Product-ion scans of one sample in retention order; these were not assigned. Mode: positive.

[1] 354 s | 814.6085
184.0733 17
627.5293 2
756.5513 100
814.6037 24

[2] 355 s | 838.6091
184.0711 12
341.0199 3
355.0706 8
357.0676 4
371.1006 8
400.9856 4
401.9822 2
402.9847 4
417.0394 3
429.0870 8
430.0773 2
433.0642 2
474.9988 3
476.9996 5
491.0609 3
506.0903 3
558.2861 2
564.0743 2
565.0742 6
580.1076 3
581.0991 5
655.1251 3
778.5005 13
780.5536 100
787.1367 2
802.5579 4
803.1534 7
821.1474 3
838.6078 16

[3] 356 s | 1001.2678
223.0620 3
266.9933 2
281.0492 8
282.0538 2
297.0880 4
298.0764 3
299.0569 2
300.0752 3
355.0684 17
356.0536 2
356.0693 7
359.0312 3
371.0987 22
372.0986 15
373.0787 2
416.0334 2
429.0905 8
430.0949 5
445.1200 13
446.1187 13
503.1035 6
504.0959 3
519.1353 5
520.1324 7
521.1140 3
522.1220 3
595.1282 4
596.1504 3
667.5103 2
725.5251 2
806.5582 3
828.5588 2
829.5532 2
966.2379 4
969.9301 2
1001.2736 100

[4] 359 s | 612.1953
190.9989 3
207.0296 3
223.0590 8
267.0054 17
281.0527 42
297.0927 33
299.0655 9
341.0121 11
341.0259 2
355.0702 100
371.0869 7
371.0991 12
429.0840 35
445.1206 11
503.1080 8

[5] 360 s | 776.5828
184.0726 17
223.0619 1
266.9987 1
281.0506 3
297.0832 1
299.0572 1
341.0203 2
355.0679 7
359.0259 1
371.1001 7
415.0276 1
429.0854 3
445.1196 4
503.1081 3
741.1857 3
776.5731 100

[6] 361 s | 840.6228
184.0739 22
355.0693 3
415.0297 3
449.3379 2
450.3626 2
755.5501 3
780.4519 5
780.5723 2
782.5678 100
805.1609 2
840.6226 14

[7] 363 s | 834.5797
184.0723 21
185.0768 1
222.0867 1
341.1227 1
565.3691 2
578.3797 3
592.3893 1
634.4410 2
649.4704 1
678.4637 2
688.4873 2
689.4959 29
690.5066 1
718.4986 1
721.4832 1
734.4913 2
788.5751 2
834.5814 100

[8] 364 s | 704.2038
184.0729 100
207.0330 4
223.0612 15
225.0580 10
266.9948 10
268.9877 3
281.0509 19
297.0859 8
341.0172 31
341.0383 2
343.0159 4
355.0707 65
359.0287 7
371.0987 66
373.0985 4
391.1140 5
415.0330 6
429.0927 12
431.0757 5
445.1233 31
685.5773 13
704.2048 84

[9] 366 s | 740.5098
184.0728 23
350.3445 7
555.0673 4
556.5043 3
557.4896 3
599.5008 100
681.5018 7

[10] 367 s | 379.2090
98.9727 5
149.0273 37
172.9399 6
196.9465 48
214.9517 82
214.9622 26
232.9627 56
258.9619 100

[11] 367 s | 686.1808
207.0320 4
223.0625 12
225.0409 2
266.9984 11
268.9810 3
281.0505 22
285.0080 4
297.0806 11
299.0615 5
341.0184 3
355.0692 100
371.1003 78
373.0792 5
429.0881 11
669.1492 2
686.1801 61

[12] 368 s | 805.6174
125.0001 3
146.9809 4
184.0730 41
413.2665 6
414.2685 11
474.1551 5
503.2993 2
510.2955 5
546.2925 4
550.3293 2
600.4794 6
600.5115 10
621.4619 3
621.4847 4
621.5076 3
622.4824 64
645.4608 4
645.4822 7
745.4589 6
745.4782 4
746.4736 49
746.5066 7
769.4425 3
769.4544 7
769.4786 12
780.5475 4
782.5291 11
782.5781 33
805.6176 100

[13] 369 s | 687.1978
73.0488 2
207.0309 6
208.0305 3
223.0638 18
224.0628 11
225.0429 4
226.0415 2
266.9990 12
267.9992 7
281.0511 31
282.0519 25
285.0103 4
286.0113 2
297.0836 15
298.0830 11
299.0601 6
300.0614 4
341.0200 6
342.0172 6
355.0699 86
356.0703 100
371.1016 56
372.1016 70
373.0799 5
374.0826 5
429.0859 11
430.0898 20
448.1001 4
670.1556 8

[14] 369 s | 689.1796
207.0335 4
209.0317 3
223.0610 13
224.0645 9
225.0683 5
226.0547 4
266.9989 5
267.9998 5
268.9893 8
269.9958 3
281.0490 15
282.0558 12
283.0488 11
284.0464 8
297.0837 8
298.0777 4
299.0610 3
299.0790 4
300.0706 4
301.0598 6
342.0108 3
343.0177 3
355.0696 25
356.0730 41
357.0694 36
358.0664 37
371.1014 16
372.1001 26
373.0964 31
374.0986 24
429.0903 4
430.0899 8
431.0893 9
432.0839 5
672.1469 5
689.1838 100

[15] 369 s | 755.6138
146.9832 8
184.0731 100
185.0816 3
365.1398 12
458.2433 4
517.3021 5
549.4893 5
550.4882 11
571.4584 6
572.4733 50
658.4965 14
696.4595 66
727.5922 4
728.5633 4
753.1360 4

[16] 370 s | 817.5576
184.0731 26
283.0530 2
355.0674 8
356.0659 7
357.0659 4
417.0353 3
478.3238 4
517.3026 5
550.3241 6
579.1410 4
621.4763 8
622.4833 6
623.5060 7
645.4830 14
646.4924 6
746.4794 6
755.5469 12
757.4783 3
758.4724 6
758.5771 5
759.5723 36
769.4497 6
769.4827 11
773.5573 6
786.5621 4
804.5415 10
805.5158 4
805.5424 6
806.5651 94
807.5766 5
807.6099 3
808.5724 11
809.5789 15
810.5668 3
810.5937 3
817.5603 100

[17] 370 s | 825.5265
184.0732 3
343.0046 1
357.0677 1
386.1742 1
478.3280 12
514.2881 2
550.3025 1
550.3295 12
550.3577 2
569.2962 1
623.4785 1
623.5161 2
661.4107 3
661.4369 1
697.4100 5
712.2653 2
740.5749 2
765.5804 2
766.5441 4
772.5263 1
783.5686 2
785.4457 4
794.5162 1
806.5547 1
807.5538 5
808.5856 6
822.8440 4
825.5370 100

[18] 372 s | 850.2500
149.0451 2
207.0327 3
221.0846 5
223.0641 12
266.9996 11
268.9781 2
281.0516 27
285.0101 4
297.0827 13
299.0619 8
341.0183 29
355.0700 100
359.0287 8
371.1012 89
389.1110 3
415.0359 7
429.0883 51
445.1195 57
463.1298 3
503.1071 18
519.1381 11
577.1251 9
593.1552 3
799.1805 2
815.2108 37
850.2459 87

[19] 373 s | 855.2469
223.0646 11
225.0607 10
268.9974 10
281.0514 14
282.0503 11
283.0490 20
284.0491 11
299.0760 13
341.0170 11
342.0190 12
343.0161 23
344.0157 16
355.0695 40
356.0700 51
357.0670 100
358.0679 74
359.0666 38
360.0644 16
371.1010 27
372.1015 38
373.0975 72
374.0988 55
375.0974 28
376.0969 13
430.0873 15
431.0866 28
432.0864 34
433.0841 22
434.0855 11
446.1198 18
447.1156 36
448.1164 37
449.1158 23
450.1167 13
506.1051 13
820.2054 93

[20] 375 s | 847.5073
184.0728 48
185.0784 3
355.0605 2
496.3303 8
544.3443 8
552.3313 2
599.5056 2
664.4180 3
759.5687 50
759.5919 15
760.5740 63
760.6039 2
781.5367 4
782.5684 100
796.2132 9
847.4965 12

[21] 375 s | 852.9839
223.0645 13
225.0563 8
266.9989 15
268.0000 8
268.9951 10
281.0510 27
282.0506 14
283.0482 16
285.0100 6
297.0855 11
299.0691 13
341.0179 31
342.0178 16
343.0155 22
355.0698 100
356.0698 59
357.0687 82
358.0679 14
359.0280 9
371.1016 59
372.1017 45
373.0984 54
374.0976 11
429.0854 25
430.0877 24
431.0851 33
432.0858 9
445.1193 28
446.1178 25
447.1179 32
503.1067 7
505.1043 11
521.1368 8
579.1282 8
817.2140 41
818.2078 23

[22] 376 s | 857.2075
270.9848 1
282.0480 1
300.0718 1
344.0160 1
345.0197 1
346.0158 1
355.0714 1
356.0721 2
357.0699 3
358.0674 5
359.0641 3
360.0603 2
361.0638 2
372.0978 3
373.0941 2
374.0980 3
375.1025 3
376.0967 1
431.0836 2
432.0954 1
433.0872 2
448.1161 2
449.1091 2
450.1215 1
478.3301 2
508.1049 1
575.5019 3
576.4982 2
600.2981 3
737.4637 2
796.4824 2
796.4998 3
797.5087 3
822.2067 7
854.4847 2
857.2065 100

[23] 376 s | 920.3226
88.1132 21
135.0587 1
429.0892 1
534.9778 4
596.9753 2
597.0014 2
658.9970 2
735.0532 1
735.1259 3
747.0593 3
747.0862 1
759.5884 4
885.2439 16
898.0662 1
920.3192 100

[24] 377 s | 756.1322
184.0741 100

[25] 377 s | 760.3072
86.0977 2
124.9999 4
184.0731 100
185.0761 17

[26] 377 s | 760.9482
124.9998 4
184.0734 100
185.0763 41
186.0778 18
758.1280 7

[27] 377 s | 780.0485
184.0734 52
185.0764 5
758.5646 87
759.5715 100
760.5675 14
780.0554 2

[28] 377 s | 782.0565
86.0980 3
146.9805 5
184.0737 100
478.3265 5
479.3384 4
480.3012 2
502.3042 2
502.3305 5
526.3336 4
575.5001 4
576.4960 11
597.4902 14
598.4860 54
599.5021 3
621.4795 14
622.4802 4
721.4675 11
722.4775 58
745.4822 10
746.4795 3
758.5645 30
758.5918 11
759.5667 27
762.5903 4
779.0577 2
780.0447 7
780.5463 41
782.0558 18

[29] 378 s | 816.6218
184.0730 14
758.5658 100
816.6161 15

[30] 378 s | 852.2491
221.0829 1
223.0620 3
266.9990 2
268.9948 2
281.0515 5
282.0522 2
283.0508 2
297.0820 3
299.0625 2
341.0182 5
342.0172 2
343.0171 3
355.0683 22
356.0681 11
357.0679 16
371.0995 17
372.0995 8
373.0988 12
417.0356 1
429.0868 7
430.0890 5
431.0856 7
445.1227 7
446.1212 5
447.1155 9
503.1063 2
504.1041 2
505.1038 3
520.1304 1
521.1339 2
578.1191 1
579.1249 2
595.1511 1
801.1834 1
817.2061 14
852.2462 100

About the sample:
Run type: pooled QC
Project: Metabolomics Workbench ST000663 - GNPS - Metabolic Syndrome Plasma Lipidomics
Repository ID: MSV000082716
